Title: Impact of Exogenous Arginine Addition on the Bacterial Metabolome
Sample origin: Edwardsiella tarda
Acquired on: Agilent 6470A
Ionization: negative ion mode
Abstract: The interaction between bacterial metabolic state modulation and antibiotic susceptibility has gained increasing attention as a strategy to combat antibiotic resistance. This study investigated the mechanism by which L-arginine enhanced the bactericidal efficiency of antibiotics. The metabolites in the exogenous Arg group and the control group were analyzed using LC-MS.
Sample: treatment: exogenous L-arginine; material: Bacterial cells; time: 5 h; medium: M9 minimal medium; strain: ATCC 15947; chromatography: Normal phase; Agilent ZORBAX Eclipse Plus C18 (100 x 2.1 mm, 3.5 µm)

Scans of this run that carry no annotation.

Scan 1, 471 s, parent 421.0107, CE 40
78.9578 = 16.7
140.0105 = 4.1
148.9564 = 3.9
152.9947 = 9.9
196.0369 = 8.7
225.1855 = 100.0
253.2167 = 8.4

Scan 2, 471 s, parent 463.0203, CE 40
66.0223 = 8.1
78.9578 = 16.2
110.9837 = 8.5
140.9381 = 7.8
167.0109 = 12.9
180.0539 = 8.1
181.0962 = 9.1
224.8125 = 12.2
224.8343 = 16.6
267.2327 = 14.9
295.2268 = 18.7
295.2626 = 100.0
387.8047 = 8.8

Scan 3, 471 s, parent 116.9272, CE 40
99.9245 = 18.5
100.9247 = 2.9
116.9277 = 100.0

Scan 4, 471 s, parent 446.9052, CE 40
118.9652 = 4.7
146.9601 = 42.9
174.9551 = 100.0
242.9430 = 39.7
310.9300 = 6.1

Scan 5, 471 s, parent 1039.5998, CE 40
78.9578 = 100.0
96.9687 = 8.8
148.1745 = 3.0
152.9946 = 93.7
171.0053 = 4.4
267.2330 = 66.4
268.2350 = 4.6
965.0900 = 3.3
1007.5759 = 50.7
1008.5731 = 7.2
1039.6066 = 4.7

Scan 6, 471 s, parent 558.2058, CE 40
78.9578 = 15.1
112.9846 = 3.8
140.0106 = 4.5
196.0375 = 10.5
225.1855 = 100.0
422.2310 = 64.4
490.2164 = 17.9

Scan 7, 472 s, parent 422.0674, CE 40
78.9578 = 12.2
140.0106 = 4.6
196.0372 = 8.7
225.1858 = 100.0

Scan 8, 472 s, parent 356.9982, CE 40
62.9592 = 8.4
166.8936 = 9.6
174.9563 = 14.2
218.1821 = 12.0
218.2068 = 100.0
266.9874 = 15.1
276.9894 = 18.4
296.9961 = 10.5
316.9850 = 20.0
336.8052 = 10.7
336.9937 = 22.3
356.9948 = 19.8

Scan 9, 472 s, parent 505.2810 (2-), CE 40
78.9578 = 47.6
152.9949 = 44.9
164.9268 = 49.3
174.9551 = 20.6
203.4897 = 17.4
219.5399 = 100.0
219.5665 = 39.9
232.9151 = 21.9
253.2176 = 78.0
267.2333 = 70.5
300.9026 = 20.3
339.0887 = 18.9
340.9840 = 32.1
437.2326 = 23.9
441.1797 = 17.3
484.9901 = 21.2
505.2824 = 50.3
560.9031 = 23.4

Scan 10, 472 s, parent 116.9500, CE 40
99.9246 = 100.0
100.9247 = 19.8
116.9530 = 7.3

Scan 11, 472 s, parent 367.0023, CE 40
199.1697 = 100.0

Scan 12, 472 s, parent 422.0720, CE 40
78.9578 = 14.1
140.0106 = 4.5
196.0372 = 8.6
225.1857 = 100.0

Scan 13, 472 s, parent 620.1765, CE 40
78.9576 = 91.9
110.9776 = 22.6
115.9189 = 23.7
140.9216 = 22.5
152.9945 = 45.0
157.0891 = 28.1
164.9262 = 22.1
169.1221 = 20.0
196.0375 = 34.6
218.7759 = 27.7
218.8068 = 92.1
218.8304 = 100.0
218.8594 = 31.4
258.0092 = 23.2
327.6695 = 21.9
345.1170 = 29.2
506.1843 = 43.8
578.6727 = 29.9

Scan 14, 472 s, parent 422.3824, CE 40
78.9578 = 14.4
140.0107 = 5.0
196.0373 = 8.3
225.1859 = 100.0
226.1886 = 5.8

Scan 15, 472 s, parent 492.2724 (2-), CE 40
78.9577 = 21.1
111.3443 = 5.2
152.9948 = 21.9
154.2960 = 4.9
196.0376 = 10.6
198.0417 = 5.5
199.1686 = 6.4
218.6993 = 42.9
225.1856 = 59.6
226.1885 = 43.0
227.1919 = 54.5
267.2321 = 16.1
303.4516 = 5.7
318.8327 = 5.2
422.2305 = 11.3
424.2372 = 100.0
739.5225 = 5.6
766.0956 = 4.9

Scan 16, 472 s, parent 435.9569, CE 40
78.9578 = 16.3
110.9841 = 7.0
167.0107 = 6.7
199.1695 = 51.2
200.1740 = 5.6
218.7539 = 4.0
224.8186 = 5.4
224.8410 = 5.6
225.1860 = 18.8
267.1977 = 12.4
267.2324 = 100.0
268.0470 = 4.3
268.2359 = 16.7
311.9744 = 13.3
318.7204 = 4.2
367.1882 = 9.2
368.1913 = 7.5
435.9588 = 10.9

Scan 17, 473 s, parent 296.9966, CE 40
92.9267 = 24.6
132.9798 = 23.3
160.9748 = 43.8
164.9259 = 18.5
179.9341 = 22.1
183.0112 = 63.0
188.9964 = 23.9
197.0274 = 41.5
228.9888 = 43.0
248.9945 = 22.0
256.9846 = 86.0
276.9907 = 67.1
296.9936 = 100.0

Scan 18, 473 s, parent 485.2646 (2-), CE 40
74.0548 = 8.8
78.9578 = 100.0
82.8998 = 8.8
86.1233 = 8.9
96.9678 = 12.9
152.9945 = 13.7
158.2336 = 8.2
169.7997 = 8.5
218.7465 = 48.8
218.7722 = 25.3
227.2019 = 29.2
253.2168 = 27.6
315.1999 = 9.7
340.9871 = 10.5
465.0054 = 11.4
493.6966 = 9.5

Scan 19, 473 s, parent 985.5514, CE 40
68.9268 = 6.2
78.9578 = 66.3
90.8800 = 8.3
108.9899 = 6.2
131.0670 = 6.1
152.9949 = 100.0
181.9897 = 5.8
218.8095 = 58.2
227.2011 = 28.8
267.2332 = 20.0
520.2675 = 13.1
534.0630 = 9.1
560.3044 = 8.8
601.3669 = 8.1
985.5535 = 34.9

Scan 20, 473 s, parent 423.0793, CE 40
78.9578 = 21.9
140.0106 = 6.3
196.0372 = 11.8
225.1859 = 100.0
226.1890 = 61.4

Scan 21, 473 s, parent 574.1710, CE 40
78.9577 = 100.0
121.9992 = 7.9
136.9311 = 11.9
140.0108 = 11.8
152.9947 = 15.5
164.1605 = 10.3
164.9260 = 38.5
196.0375 = 58.9
223.9630 = 9.5
225.1843 = 8.5
236.9459 = 11.9
298.0000 = 10.1
325.9940 = 17.3
345.1168 = 24.1
355.1446 = 24.6
422.2323 = 11.2
506.1834 = 76.5

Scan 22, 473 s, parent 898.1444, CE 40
78.9580 = 29.0
110.9654 = 13.8
112.9843 = 93.9
127.0949 = 12.3
163.8536 = 13.0
186.1289 = 15.8
196.0368 = 19.7
218.1823 = 51.4
218.2092 = 93.3
221.1722 = 15.3
225.1850 = 100.0
248.9612 = 33.8
316.9488 = 16.0
422.2317 = 32.1
490.2198 = 45.1

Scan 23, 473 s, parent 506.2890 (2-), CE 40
78.9578 = 100.0
122.0001 = 9.9
140.0106 = 13.7
152.9952 = 21.2
164.9257 = 30.1
196.0372 = 54.8
218.1748 = 22.9
218.2144 = 8.4
225.1861 = 23.9
253.2172 = 9.3
255.2335 = 9.9
267.2331 = 39.9
279.9906 = 13.3
298.0025 = 15.6
345.1139 = 38.6
348.5092 = 9.3
422.2307 = 11.1
506.2871 = 18.7

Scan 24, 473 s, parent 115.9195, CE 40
99.9246 = 33.7
100.9250 = 1.3
115.9197 = 100.0

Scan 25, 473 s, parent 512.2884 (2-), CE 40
78.9578 = 15.1
152.9947 = 35.7
196.0372 = 6.7
218.0905 = 4.0
218.1177 = 5.4
267.2328 = 100.0
268.2367 = 7.5
512.2881 = 45.3
603.3438 = 4.5
757.3481 = 9.4

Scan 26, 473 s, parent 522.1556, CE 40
78.9578 = 100.0
99.9246 = 15.9
112.9848 = 12.2
114.9483 = 5.8
115.9194 = 12.5
141.9591 = 15.5
152.9946 = 65.0
178.8829 = 18.4
179.8912 = 22.7
180.8988 = 5.8
196.8942 = 31.2
205.9310 = 7.2
225.1859 = 37.3
379.1907 = 8.6
462.1109 = 6.4
486.1376 = 14.8
504.1493 = 11.4
522.1558 = 84.3

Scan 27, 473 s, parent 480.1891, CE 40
78.9578 = 20.0
140.0101 = 4.3
152.9945 = 18.2
196.0361 = 10.4
225.1853 = 100.0
379.1891 = 4.5
422.2306 = 50.4
480.1841 = 23.5

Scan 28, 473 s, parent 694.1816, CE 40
78.9577 = 14.0
112.9844 = 28.5
140.0106 = 4.3
196.0375 = 17.1
225.1855 = 100.0
422.2306 = 38.5
490.2183 = 45.1

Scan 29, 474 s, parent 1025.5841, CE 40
78.9578 = 76.8
96.9682 = 7.4
152.9948 = 100.0
217.8065 = 6.7
267.2328 = 52.3
421.2355 = 3.3
560.2993 = 34.5
1025.5875 = 30.1

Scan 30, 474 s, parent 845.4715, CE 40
60.9957 = 3.2
78.9580 = 16.4
196.0379 = 8.6
224.8406 = 4.2
225.1855 = 100.0
226.1898 = 3.6
347.0513 = 3.0
376.0339 = 3.0
422.2316 = 87.9
472.2533 = 3.3
792.3115 = 3.5

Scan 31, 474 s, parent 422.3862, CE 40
78.9578 = 13.6
140.0106 = 4.6
196.0373 = 9.2
225.1858 = 100.0
226.1886 = 5.4

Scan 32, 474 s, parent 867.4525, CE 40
78.9578 = 18.6
140.0109 = 5.1
196.0370 = 10.5
225.1854 = 100.0
422.2310 = 77.0
423.2361 = 3.8
867.4607 = 5.1

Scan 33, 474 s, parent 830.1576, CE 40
78.9578 = 14.9
112.9846 = 72.9
196.0370 = 15.2
217.8205 = 8.8
217.8408 = 100.0
225.1852 = 83.8
248.9596 = 13.0
332.1485 = 8.0
339.8027 = 9.4
422.2321 = 23.5
490.2206 = 31.3
540.0920 = 9.0
580.1880 = 10.0
710.5338 = 8.3

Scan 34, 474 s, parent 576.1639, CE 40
78.9580 = 10.3
100.9325 = 20.0
115.9195 = 100.0
130.9430 = 67.5
152.9957 = 7.0
174.9559 = 6.8
218.8316 = 21.2
218.8581 = 13.7
225.1845 = 4.7
279.9692 = 5.7
304.9127 = 4.8
509.5620 = 4.2

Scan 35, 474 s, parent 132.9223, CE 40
100.9322 = 3.3
115.9195 = 100.0
116.9195 = 7.3
117.9171 = 5.5
132.9222 = 10.2

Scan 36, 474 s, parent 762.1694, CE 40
78.9578 = 16.1
112.9843 = 61.9
180.9719 = 8.2
196.0366 = 14.8
218.7977 = 13.6
218.8187 = 22.9
218.8408 = 14.5
225.1854 = 100.0
252.1709 = 5.4
378.9398 = 9.1
380.1479 = 5.9
422.2299 = 30.9
434.9294 = 5.9
490.2203 = 47.7
545.1761 = 6.1
558.2028 = 7.9
580.1913 = 9.1
675.1838 = 6.8

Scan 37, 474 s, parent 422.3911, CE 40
78.9577 = 12.4
140.0106 = 4.3
196.0372 = 9.2
225.1857 = 100.0
226.1884 = 4.9

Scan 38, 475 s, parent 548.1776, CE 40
57.9529 = 8.1
73.9316 = 9.3
78.9575 = 20.1
102.9553 = 11.9
108.9836 = 9.2
117.0281 = 8.2
152.9945 = 13.2
196.0347 = 12.7
217.9290 = 19.7
217.9636 = 49.9
218.0007 = 9.3
218.8013 = 22.9
218.8227 = 36.1
218.8446 = 22.7
225.1856 = 100.0
225.2426 = 8.7
422.2328 = 26.8
480.1848 = 47.7

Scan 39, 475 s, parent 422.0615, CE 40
78.9578 = 12.5
140.0108 = 4.1
196.0373 = 8.2
225.1857 = 100.0

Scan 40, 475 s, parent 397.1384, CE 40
78.9578 = 4.7
90.9323 = 17.3
102.9326 = 3.8
115.9185 = 3.1
146.9218 = 8.3
151.0538 = 3.7
152.9944 = 5.2
167.0868 = 41.8
192.9280 = 14.2
205.1582 = 3.2
356.9836 = 5.5
376.9832 = 5.8
381.1087 = 6.0
397.1383 = 100.0

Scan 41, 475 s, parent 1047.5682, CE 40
78.9578 = 59.5
80.9498 = 3.5
96.9685 = 4.1
99.1186 = 3.2
152.9947 = 100.0
196.0368 = 7.8
225.1853 = 5.1
267.2325 = 66.3
281.1542 = 3.0
422.2380 = 4.2
539.8328 = 3.6
560.3011 = 9.3
621.3580 = 3.8
1047.5693 = 44.3

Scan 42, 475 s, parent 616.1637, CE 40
58.0660 = 24.6
78.9578 = 34.5
102.9556 = 62.0
138.0513 = 23.1
196.0360 = 31.5
224.8459 = 26.2
225.1856 = 100.0
312.6944 = 26.2
422.2308 = 55.3
480.1926 = 55.7

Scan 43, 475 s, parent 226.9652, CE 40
70.9975 = 7.3
86.9925 = 14.4
92.9942 = 8.1
102.9873 = 11.8
114.9871 = 18.0
130.9824 = 77.7
131.9833 = 4.4
140.9949 = 4.9
142.9912 = 13.8
158.9775 = 100.0
162.9973 = 12.5
169.8376 = 3.7
178.9921 = 7.4
186.9992 = 5.5
206.9863 = 8.8
207.0054 = 7.6

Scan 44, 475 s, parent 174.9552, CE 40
118.9651 = 35.6
146.9603 = 100.0
160.9760 = 4.8
174.9551 = 13.5

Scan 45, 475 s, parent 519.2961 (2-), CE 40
78.9577 = 23.4
96.9689 = 4.3
134.0461 = 14.0
152.9947 = 42.8
218.0858 = 5.6
218.1241 = 10.1
218.7971 = 4.7
218.8180 = 10.0
218.8403 = 6.7
248.0956 = 4.3
267.2330 = 100.0
268.2357 = 6.1
281.2480 = 5.5
385.1789 = 5.0
478.9994 = 5.5
519.2991 = 35.0
617.3546 = 4.0
771.3584 = 13.1

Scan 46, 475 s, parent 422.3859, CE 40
78.9578 = 13.1
140.0106 = 4.1
196.0373 = 8.3
225.1857 = 100.0
226.1885 = 4.9

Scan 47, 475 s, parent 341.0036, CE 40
216.9881 = 75.2
223.0069 = 100.0
236.9951 = 57.1
252.9868 = 77.0
280.9832 = 58.4
290.9835 = 38.4
300.9896 = 82.4
320.9782 = 52.0
330.7160 = 36.3

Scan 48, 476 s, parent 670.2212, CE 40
59.0125 = 76.6
76.9516 = 14.7
78.9580 = 40.1
112.9850 = 17.7
195.8587 = 15.1
196.0381 = 43.9
220.8988 = 57.1
264.0259 = 17.4
269.2124 = 59.9
274.3204 = 16.6
466.2562 = 100.0
498.6551 = 16.9
534.2449 = 29.7

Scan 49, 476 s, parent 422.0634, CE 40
78.9578 = 13.4
140.0107 = 4.0
196.0371 = 8.8
225.1856 = 100.0

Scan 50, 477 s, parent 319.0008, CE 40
112.9844 = 100.0
114.9888 = 61.8
136.8934 = 34.8
221.1890 = 91.5
228.9902 = 24.2
238.9920 = 28.7
278.9874 = 56.2
298.9929 = 40.9

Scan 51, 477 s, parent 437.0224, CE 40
55.0690 = 22.1
75.8843 = 19.8
78.9578 = 33.6
90.9254 = 17.2
143.1767 = 20.1
146.9599 = 25.3
164.9263 = 54.8
176.9513 = 19.2
221.9189 = 17.7
225.1851 = 51.1
226.1899 = 24.0
252.9892 = 22.3
267.2330 = 18.5
268.2357 = 24.1
269.2115 = 100.0
317.1197 = 20.0

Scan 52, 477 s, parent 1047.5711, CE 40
78.9578 = 62.5
96.9685 = 4.8
152.9947 = 100.0
167.0767 = 3.4
196.0371 = 6.3
219.9610 = 5.0
219.9869 = 16.6
267.2325 = 82.7
355.9871 = 3.7
560.3025 = 9.4
621.3626 = 4.4
753.2872 = 3.6
1047.5660 = 56.6

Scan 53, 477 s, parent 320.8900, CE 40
116.9271 = 100.0
135.0066 = 11.2
216.9885 = 19.4
240.9888 = 13.8
252.9886 = 21.7
254.9842 = 12.1
300.9889 = 25.3

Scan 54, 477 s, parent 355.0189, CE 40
55.0302 = 13.8
139.0914 = 16.4
150.8297 = 14.1
190.9916 = 22.6
204.9881 = 15.6
210.9989 = 28.1
217.2003 = 15.6
218.8084 = 100.0
218.8339 = 56.9
266.9843 = 15.5
314.9846 = 34.5
334.9993 = 18.9

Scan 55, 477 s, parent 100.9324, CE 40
85.9996 = 4.5
100.9322 = 100.0

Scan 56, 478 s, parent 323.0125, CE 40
54.9976 = 29.8
78.9576 = 38.7
136.0738 = 26.5
136.8581 = 29.5
158.0303 = 26.4
178.9918 = 54.7
199.0002 = 35.8
216.9891 = 45.7
219.0043 = 35.6
252.9874 = 32.7
282.9807 = 41.7
302.9872 = 100.0

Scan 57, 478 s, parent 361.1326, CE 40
89.0231 = 5.9
137.1369 = 5.1
157.0098 = 6.4
205.7961 = 5.1
215.1605 = 6.8
252.9881 = 11.5
277.0377 = 11.4
280.9826 = 5.4
293.1740 = 6.9
300.9880 = 7.2
320.9960 = 8.4
340.9870 = 10.2
361.1317 = 100.0

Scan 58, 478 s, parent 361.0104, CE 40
157.0108 = 45.7
224.8150 = 38.9
224.8354 = 55.0
277.0394 = 100.0
300.9894 = 55.3
340.9941 = 50.0

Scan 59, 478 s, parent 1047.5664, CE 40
78.9578 = 58.0
96.9682 = 5.0
152.9947 = 100.0
196.0366 = 5.9
221.2720 = 14.6
267.2327 = 75.4
401.7070 = 3.8
560.2994 = 12.5
659.3476 = 3.4
1047.5659 = 50.0

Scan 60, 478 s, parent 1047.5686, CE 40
78.9577 = 58.9
96.9681 = 3.8
152.9948 = 100.0
196.0368 = 6.2
217.8124 = 14.1
217.8394 = 23.4
267.2327 = 71.2
267.2647 = 3.9
560.3020 = 7.0
637.0338 = 3.2
947.4785 = 3.6
1047.5680 = 45.2
